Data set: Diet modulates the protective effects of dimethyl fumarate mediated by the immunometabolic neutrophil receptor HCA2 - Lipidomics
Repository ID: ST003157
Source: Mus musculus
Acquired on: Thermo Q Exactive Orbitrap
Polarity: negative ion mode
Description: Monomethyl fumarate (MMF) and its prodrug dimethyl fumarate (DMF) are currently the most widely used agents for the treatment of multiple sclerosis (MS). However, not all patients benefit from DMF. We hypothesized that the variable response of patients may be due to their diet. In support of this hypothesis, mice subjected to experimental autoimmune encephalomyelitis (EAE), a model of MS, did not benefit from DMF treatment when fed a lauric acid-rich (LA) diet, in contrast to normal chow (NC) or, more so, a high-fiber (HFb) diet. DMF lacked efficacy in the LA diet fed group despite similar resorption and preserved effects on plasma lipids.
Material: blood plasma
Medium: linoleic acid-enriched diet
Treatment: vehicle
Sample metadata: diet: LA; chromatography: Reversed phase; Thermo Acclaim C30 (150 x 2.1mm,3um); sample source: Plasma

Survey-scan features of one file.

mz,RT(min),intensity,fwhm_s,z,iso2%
514.896,17.61,5.6e4,16,-,-
1368.667,17.61,5.3e4,9,1,-
604.874,17.61,5.0e4,16,-,-
405.191,17.61,4.9e4,12,-,-
558.890,17.61,4.1e4,21,-,-
345.000,17.61,4.1e4,21,-,-
522.917,17.61,4.0e4,18,-,-
1009.752,17.61,3.9e4,14,-,-
986.762,17.65,6.7e5,14,1,-
1054.747,17.65,1.4e5,14,1,-
589.904,17.65,1.2e5,19,1,-
900.712,17.65,1.0e5,23,1,-
477.470,17.65,9.3e4,13,-,-
545.457,17.65,8.1e4,11,-,-
1122.734,17.65,7.6e4,11,-,-
1190.723,17.65,7.4e4,12,1,-
548.944,17.65,6.1e4,16,-,-
817.409,17.65,6.1e4,11,-,-
953.385,17.65,6.0e4,11,-,-
749.421,17.65,6.0e4,11,-,-
885.397,17.65,5.9e4,11,-,-
1258.710,17.65,5.7e4,12,1,-
1021.373,17.65,5.5e4,11,-,-
562.901,17.65,5.4e4,19,-,-
1326.699,17.65,4.8e4,12,1,-
1060.775,17.65,4.6e4,17,1,-
650.871,17.65,4.0e4,25,-,-
530.868,17.65,4.0e4,19,-,-
398.952,17.65,4.0e4,19,-,-
612.871,17.65,3.9e4,73,-,-
626.363,17.69,2.2e5,10,-,-
854.631,17.69,1.1e5,14,1,-
592.888,17.69,8.9e4,23,-,-
1048.764,17.69,7.8e4,12,1,-
922.620,17.69,5.9e4,14,1,-
990.608,17.69,5.2e4,14,1,-
1058.595,17.69,4.2e4,14,-,-
578.955,17.69,4.0e4,23,-,-
786.643,17.74,4.2e5,14,1,14
982.799,17.74,2.5e5,10,1,23
1149.802,17.74,1.0e5,26,1,-
1050.784,17.74,7.2e4,10,1,-
636.634,17.77,7.3e5,12,1,12
672.611,17.77,3.4e5,12,1,36
699.630,17.77,3.1e5,12,-,-
720.656,17.77,1.2e5,12,1,-
652.629,17.77,8.3e4,10,-,-
674.650,17.77,5.5e4,10,-,-
1038.866,17.77,4.5e4,13,-,-
1008.814,17.82,6.8e4,13,-,-
936.748,17.82,5.2e4,14,1,-
736.686,17.85,8.8e4,11,1,-
648.368,17.85,5.9e4,53,1,38
782.692,17.85,4.3e4,13,-,-
836.657,17.90,7.2e4,11,1,-
704.431,17.90,4.7e4,47,-,-
680.659,17.92,5.1e5,13,1,11
726.664,17.92,4.5e5,13,1,12
874.694,17.92,2.5e5,23,1,19
716.635,17.92,1.3e5,13,1,35
743.654,17.92,7.2e4,11,1,-
772.666,17.92,6.2e4,13,1,-
802.817,17.92,5.4e4,13,-,-
793.554,17.96,5.5e5,10,1,15
738.664,17.96,5.4e5,10,1,15
783.526,17.96,3.9e5,10,1,32
762.625,17.96,3.6e5,10,1,-
708.653,17.96,3.2e5,10,1,-
810.537,17.96,2.8e5,10,1,108
1344.274,17.96,2.7e5,8,1,47
942.815,17.96,2.5e5,10,1,25
808.615,17.96,2.5e5,10,1,17
1334.246,17.96,2.3e5,10,1,76
776.544,17.96,1.9e5,12,1,-
776.576,17.96,1.6e5,10,1,59
731.558,17.96,8.7e4,10,1,-
392.390,17.96,8.6e4,8,-,-
728.558,17.96,8.6e4,12,1,106
1351.179,17.96,8.5e4,7,-,-
773.497,17.96,6.7e4,10,1,78
771.664,17.96,6.2e4,12,-,-
954.756,17.96,5.5e4,10,1,-
807.570,17.96,5.5e4,10,-,-
924.710,17.96,5.0e4,18,1,-
1146.820,17.96,4.9e4,21,-,-
1136.790,17.96,4.6e4,10,-,-
618.621,17.96,4.2e4,8,-,-
857.678,18.00,3.1e5,9,1,-
1004.771,18.00,1.8e5,10,1,30
710.668,18.00,1.2e5,14,1,-
808.574,18.00,6.0e4,9,-,-
498.786,18.00,5.6e4,22,-,-
366.870,18.00,5.0e4,16,-,-
512.801,18.00,4.9e4,25,-,-
925.666,18.00,4.3e4,14,-,-
858.623,18.00,4.3e4,10,-,-
352.855,18.00,4.2e4,27,-,-
483.799,18.00,4.0e4,18,-,-
756.675,18.03,5.3e4,14,1,-
678.643,18.03,5.2e4,18,-,-
1072.758,18.03,4.8e4,10,1,-
884.724,18.07,2.1e5,12,1,-
838.718,18.07,7.3e4,9,1,-
758.611,18.07,5.9e4,11,1,-
952.710,18.07,5.1e4,7,1,-
976.775,18.07,5.0e4,14,-,-
887.728,18.09,1.5e5,18,1,16
1030.790,18.09,6.6e4,16,1,-
859.669,18.09,5.1e4,7,-,-
890.691,18.12,1.2e5,22,1,18
916.707,18.15,3.3e5,21,1,18
980.777,18.15,9.9e4,14,1,23
984.695,18.15,7.5e4,19,1,15
1052.683,18.15,4.4e4,17,1,-
1012.780,18.26,5.4e5,12,1,-
1080.766,18.26,1.1e5,12,1,-
1193.804,18.26,5.9e4,25,1,29
1148.753,18.26,5.9e4,12,1,-
1216.738,18.26,4.4e4,12,1,-
985.754,18.26,4.0e4,12,-,-
726.648,18.29,1.5e5,12,-,-
1011.769,18.29,1.0e5,12,-,-
686.626,18.32,7.3e5,10,1,33
713.645,18.32,6.8e5,10,1,12
1038.793,18.32,1.4e5,16,1,-
666.644,18.32,8.3e4,10,1,-
792.713,18.32,6.5e4,10,1,-
764.642,18.32,6.3e4,10,1,-
814.552,18.32,6.2e4,10,1,-
795.573,18.32,5.8e4,8,1,-
810.633,18.32,5.4e4,10,1,-
812.554,18.32,4.8e4,8,1,-
491.486,18.32,4.8e4,10,1,-
778.562,18.32,4.4e4,10,-,-
785.544,18.32,3.9e4,8,-,-
868.744,18.36,1.3e5,10,1,-
1026.828,18.36,4.4e4,8,1,-
862.614,18.39,6.6e4,12,1,-
740.681,18.42,2.1e5,16,1,15
730.653,18.42,7.9e4,14,1,40
694.675,18.45,2.1e5,14,1,-
1151.820,18.45,1.0e5,16,1,30
757.671,18.45,5.8e4,14,1,-
770.692,18.45,4.4e4,9,1,-
1002.783,18.45,4.0e4,10,1,-
988.780,18.48,9.9e5,11,1,31
662.649,18.48,7.6e5,9,1,11
698.626,18.48,5.1e5,9,1,33
725.645,18.48,4.1e5,9,1,12
1056.766,18.48,2.1e5,11,1,38
938.762,18.48,1.5e5,14,1,-
1124.753,18.48,1.1e5,11,1,43
1192.741,18.48,8.6e4,16,1,35
1012.823,18.48,8.6e4,21,-,-
724.686,18.48,8.0e4,11,1,-
985.800,18.48,7.6e4,13,-,-
766.697,18.48,6.4e4,13,1,-
1328.714,18.48,6.3e4,14,1,36
1260.726,18.48,6.3e4,18,1,43
1396.702,18.48,5.4e4,14,1,36
1014.793,18.52,2.8e5,39,1,-
964.779,18.52,1.4e5,21,1,-
794.728,18.52,9.1e4,9,1,-
692.660,18.52,7.0e4,13,1,-
812.658,18.52,6.4e4,15,1,-
1082.778,18.52,6.3e4,39,1,-
752.682,18.52,4.3e4,21,-,-
738.666,18.52,3.9e4,13,-,-
870.760,18.55,7.1e4,14,1,-
844.745,18.55,5.2e4,8,-,-
1013.824,18.57,4.0e4,31,-,-
1010.832,18.61,2.9e5,11,-,-
1011.822,18.61,1.9e5,20,-,-
1078.829,18.61,8.7e4,27,-,-
1079.811,18.61,5.4e4,20,-,-
361.164,18.65,7.5e5,15,1,-
293.177,18.65,1.7e5,18,1,-
679.570,18.65,4.1e4,10,-,-
814.674,18.70,1.2e5,14,1,16
1036.845,18.70,4.1e4,13,1,-
452.925,18.73,4.0e5,18,1,-
316.949,18.73,1.8e5,20,-,-
384.937,18.73,1.8e5,20,-,-
378.155,18.73,1.3e5,16,1,-
521.916,18.73,9.8e4,21,-,-
991.797,18.73,9.3e4,36,-,-
394.892,18.73,6.2e4,20,-,-
398.952,18.73,4.2e4,20,-,-
519.151,18.73,4.0e4,18,-,-
536.886,18.73,4.0e4,16,-,-
598.856,18.77,6.8e4,29,-,-
562.901,18.77,5.5e4,20,-,-
666.844,18.77,5.1e4,125,-,-
762.855,18.77,5.0e4,25,-,-
734.833,18.77,4.2e4,36,-,-
680.859,18.77,4.1e4,114,-,-
1032.810,18.82,5.4e4,12,1,45
680.661,18.84,1.4e5,10,1,-
1049.407,18.84,7.8e4,8,1,-
981.419,18.84,7.4e4,8,1,-
1117.394,18.84,6.6e4,8,1,-
711.675,18.84,6.2e4,12,-,-
845.443,18.84,5.9e4,8,1,-
664.666,18.84,5.0e4,14,1,-
709.467,18.84,4.0e4,8,1,-
505.503,18.88,4.0e5,11,1,7
573.491,18.88,1.0e5,8,1,-
777.455,18.88,6.5e4,8,1,-
913.431,18.88,6.4e4,8,1,-
1185.382,18.88,4.1e4,8,1,-
754.699,18.91,4.8e4,14,1,-
738.704,18.94,1.4e5,12,1,-
784.711,18.94,6.4e4,10,1,-
739.663,18.96,7.8e4,10,1,-
722.673,19.01,3.0e5,10,1,-
676.667,19.01,1.4e5,10,1,13
712.644,19.01,1.0e5,10,1,37
1016.813,19.05,2.8e5,25,1,-
1040.812,19.05,1.4e5,14,1,-
1084.800,19.05,6.1e4,27,-,-
731.605,19.05,5.1e4,10,-,-
887.705,19.08,7.2e4,9,1,-
1039.802,19.08,6.3e4,14,-,-
902.729,19.08,5.3e4,25,1,-
820.747,19.21,1.2e5,11,1,-
846.762,19.21,9.8e4,11,1,-
837.737,19.21,4.0e4,11,1,-
1018.824,19.23,1.2e5,41,-,-
1042.827,19.23,7.3e4,27,1,-
918.724,19.23,5.5e4,25,1,15
1085.803,19.23,4.7e4,28,1,-
966.795,19.27,1.3e5,13,1,-
724.688,19.27,8.4e4,13,1,-
992.812,19.27,7.7e4,21,-,-
768.714,19.30,1.1e5,11,1,18
722.708,19.30,1.0e5,11,1,-
822.762,19.32,1.0e5,9,1,17
1064.879,19.32,8.2e4,11,1,27
1013.832,19.32,7.3e4,21,1,27
794.730,19.32,7.1e4,11,1,-
1038.864,19.35,8.4e4,13,1,64
752.719,19.35,7.0e4,11,1,-
993.815,19.35,5.4e4,21,-,-
848.777,19.35,5.4e4,10,1,-
720.693,19.35,4.9e4,7,1,-
892.806,19.38,4.3e4,13,1,-
999.728,19.42,2.9e5,11,1,-
1090.893,19.42,5.7e4,14,1,32
686.428,19.46,1.6e5,11,1,-
676.399,19.46,1.3e5,13,1,35
714.459,19.46,1.0e5,11,-,-
658.396,19.46,9.0e4,11,-,-
704.431,19.46,7.1e4,13,-,-
968.807,19.46,5.8e4,17,1,-
742.491,19.46,5.3e4,11,-,-
732.462,19.46,4.5e4,18,-,-
1019.831,19.51,6.6e4,34,-,-
361.164,19.56,5.8e5,19,1,-
452.924,19.60,4.2e5,21,1,3
534.928,19.60,4.1e5,26,1,-
466.940,19.60,1.6e5,21,-,-
378.154,19.60,1.2e5,19,-,-
548.943,19.60,6.6e4,26,-,-
656.888,19.65,8.4e5,53,1,-
602.916,19.65,5.3e5,48,-,-
670.904,19.65,4.0e5,48,1,5
646.859,19.65,2.7e5,48,1,33
316.948,19.65,1.9e5,23,-,-
537.902,19.65,1.1e5,48,-,-
630.888,19.65,1.1e5,48,-,-
616.931,19.65,9.9e4,26,-,-
632.927,19.65,9.5e4,70,-,-
660.876,19.65,9.0e4,70,-,-
580.868,19.65,8.9e4,48,-,-
684.919,19.65,7.9e4,48,-,-
619.906,19.65,5.8e4,37,-,-
694.865,19.65,5.2e4,48,-,-
469.914,19.65,4.6e4,26,-,-
568.842,19.65,4.5e4,23,-,-
626.877,19.65,4.4e4,26,-,-
551.918,19.65,4.3e4,31,-,-
558.889,19.65,4.2e4,26,-,-
740.849,19.65,4.0e4,56,-,-
724.877,19.69,6.4e5,89,1,5
792.864,19.69,4.5e5,37,1,6
738.892,19.69,3.3e5,61,1,5
860.852,19.69,3.1e5,37,1,-
806.879,19.69,2.5e5,37,1,6
714.847,19.69,2.0e5,37,1,37
605.891,19.69,1.2e5,61,1,-
728.863,19.69,1.0e5,37,-,-
673.879,19.69,9.5e4,61,1,-
698.877,19.69,9.4e4,70,1,-
700.914,19.69,8.4e4,37,1,-
766.865,19.69,7.6e4,89,-,-
834.852,19.69,7.1e4,37,-,-
741.867,19.69,7.1e4,37,1,-
1044.841,19.69,7.1e4,35,1,-
752.908,19.69,7.0e4,92,-,-
809.855,19.69,6.1e4,89,1,-
820.896,19.69,6.1e4,89,-,-
837.080,19.69,5.3e4,89,-,-
782.729,19.69,5.1e4,13,1,-
712.892,19.69,5.0e4,40,-,-
780.880,19.69,4.8e4,37,-,-
646.943,19.69,4.6e4,98,-,-
848.867,19.69,4.6e4,37,-,-
714.930,19.69,4.5e4,37,-,-
644.905,19.69,4.4e4,52,-,-
704.820,19.69,4.4e4,61,-,-
687.894,19.69,4.2e4,37,-,-
636.831,19.69,4.0e4,48,-,-
830.843,19.69,4.0e4,110,-,-
690.886,19.69,3.9e4,52,-,-
928.840,19.73,2.3e5,37,1,-
874.867,19.73,2.0e5,37,1,-
942.855,19.73,1.6e5,37,-,-
782.835,19.73,1.6e5,37,1,34
996.827,19.73,1.6e5,37,-,-
850.823,19.73,1.2e5,37,1,36
918.811,19.73,1.0e5,37,1,30
1064.816,19.73,9.2e4,89,-,-
862.689,19.73,8.7e4,13,1,-
796.851,19.73,8.0e4,53,-,-
864.838,19.73,7.9e4,37,-,-
986.797,19.73,7.5e4,37,-,-
676.399,19.73,7.2e4,38,-,-
1132.803,19.73,6.3e4,37,-,-
902.841,19.73,6.0e4,35,-,-
766.733,19.73,5.6e4,10,1,-
888.883,19.73,5.6e4,37,-,-
956.872,19.73,5.5e4,37,-,-
1000.814,19.73,5.4e4,108,1,33
836.891,19.73,5.1e4,37,-,-
905.067,19.73,4.2e4,37,-,-
758.872,19.73,4.1e4,37,-,-
1200.791,19.73,4.1e4,37,-,-
932.827,19.77,6.7e4,37,1,-
768.903,19.77,6.4e4,37,1,-
877.842,19.77,4.9e4,43,1,-
945.829,19.77,4.6e4,37,-,-
1024.860,19.77,4.3e4,40,-,-
904.880,19.77,4.2e4,35,1,-
533.533,19.86,2.5e5,11,1,-
601.521,19.86,5.8e4,11,-,-
874.793,19.90,1.4e5,14,1,-
1092.907,19.95,4.6e5,14,-,-
1094.904,19.95,1.5e5,22,-,-
848.776,19.95,9.8e4,19,1,-
1161.895,19.95,8.9e4,14,1,-
1082.880,19.95,7.8e4,14,1,67
994.827,19.95,5.6e4,11,1,-
1109.898,19.95,5.6e4,16,1,-
1020.840,19.95,4.2e4,44,-,-
976.847,19.95,4.0e4,19,1,-
1068.798,19.95,4.0e4,35,-,-
1118.923,20.00,1.4e5,14,-,-
1054.785,20.00,4.7e4,55,-,-
1066.892,20.04,2.5e5,11,1,29
796.744,20.04,1.1e5,11,1,-
750.737,20.04,7.2e4,11,-,-
752.717,20.04,6.6e4,11,-,-
876.799,20.04,4.2e4,19,1,-
850.788,20.09,5.6e4,17,-,-
898.830,20.09,4.8e4,53,-,-
1146.820,20.09,4.7e4,37,-,-
1119.913,20.13,1.3e5,27,1,32
894.812,20.13,5.8e4,17,1,-
972.866,20.13,5.3e4,59,-,-
703.663,20.13,5.0e4,11,1,-
1187.899,20.13,4.1e4,28,1,-
438.099,20.18,3.9e4,11,-,-
1002.853,20.23,7.5e4,11,1,-
1080.904,20.27,1.4e5,13,1,31
862.789,20.32,5.1e4,13,1,-
1106.920,20.32,4.3e4,16,1,69
378.154,20.36,1.4e5,36,1,-
1390.052,20.36,9.1e4,19,1,34
524.898,20.36,7.4e4,27,-,-
442.894,20.36,6.4e4,24,-,-
864.801,20.36,4.7e4,13,-,-
351.135,20.36,4.6e4,38,-,-
644.902,20.36,4.0e4,22,-,-
656.886,20.41,7.5e5,22,1,5
978.852,20.41,5.0e5,11,1,-
1120.936,20.41,3.9e5,11,-,-
670.902,20.41,3.5e5,22,1,-
578.870,20.41,2.8e5,22,-,-
646.857,20.41,2.3e5,22,1,32
510.882,20.41,2.1e5,24,-,-
384.936,20.41,1.8e5,36,1,-
714.845,20.41,1.8e5,22,-,-
874.865,20.41,1.6e5,22,-,-
782.833,20.41,1.4e5,22,1,32
902.818,20.41,1.2e5,25,1,-
1188.923,20.41,1.1e5,11,-,-
537.901,20.41,1.1e5,22,-,-
564.937,20.41,1.0e5,22,-,-
660.873,20.41,9.7e4,22,-,-
592.885,20.41,9.6e4,22,-,-
